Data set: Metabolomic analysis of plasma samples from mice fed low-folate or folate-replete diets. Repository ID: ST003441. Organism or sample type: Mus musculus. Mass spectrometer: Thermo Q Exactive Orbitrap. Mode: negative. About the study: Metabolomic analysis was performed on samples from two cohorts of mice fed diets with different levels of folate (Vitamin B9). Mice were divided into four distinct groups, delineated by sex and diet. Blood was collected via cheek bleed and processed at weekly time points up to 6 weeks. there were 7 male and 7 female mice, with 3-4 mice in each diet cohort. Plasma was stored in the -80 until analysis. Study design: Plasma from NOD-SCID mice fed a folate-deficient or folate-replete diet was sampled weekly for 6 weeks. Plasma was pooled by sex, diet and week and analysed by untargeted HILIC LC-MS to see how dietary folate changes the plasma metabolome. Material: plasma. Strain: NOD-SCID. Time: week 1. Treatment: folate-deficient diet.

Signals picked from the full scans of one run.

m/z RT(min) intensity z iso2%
187.867 5.45 3.7e4 - -
162.961 5.47 3.3e4 - -
154.948 5.49 3.5e5 - -
263.024 5.49 8.3e4 - -
215.129 5.49 4.5e4 - -
315.003 5.49 4.0e4 - -
215.074 5.49 3.6e4 - -
155.947 5.51 3.7e4 - -
118.041 5.51 3.4e4 - -
428.289 5.53 2.0e5 - -
298.914 5.53 7.0e4 - -
116.036 5.55 5.4e4 - -
280.904 5.55 4.4e4 - -
881.525 5.55 4.4e4 - -
320.897 5.55 3.6e4 - -
381.044 5.55 3.6e4 - -
238.109 5.57 2.4e5 1 -
103.999 5.57 7.8e4 - -
466.309 5.57 7.7e4 - -
130.051 5.57 7.6e4 - -
282.110 5.57 6.4e4 - -
311.170 5.57 4.4e4 - -
386.183 5.57 4.2e4 - -
134.865 5.59 4.7e5 - -
214.833 5.59 4.6e5 - -
200.062 5.59 3.6e5 - -
136.863 5.59 2.2e5 - -
89.046 5.59 2.1e5 - -
292.141 5.59 1.7e5 - -
98.398 5.59 6.7e4 - -
342.136 5.59 6.0e4 - -
184.062 5.59 4.1e4 - -
300.157 5.59 3.7e4 - -
226.109 5.59 3.6e4 - -
115.021 5.61 4.7e5 - -
189.058 5.61 4.7e5 - -
221.801 5.61 4.5e5 - -
243.124 5.61 4.0e5 1 -
225.796 5.61 3.6e5 - -
125.900 5.61 2.1e5 - -
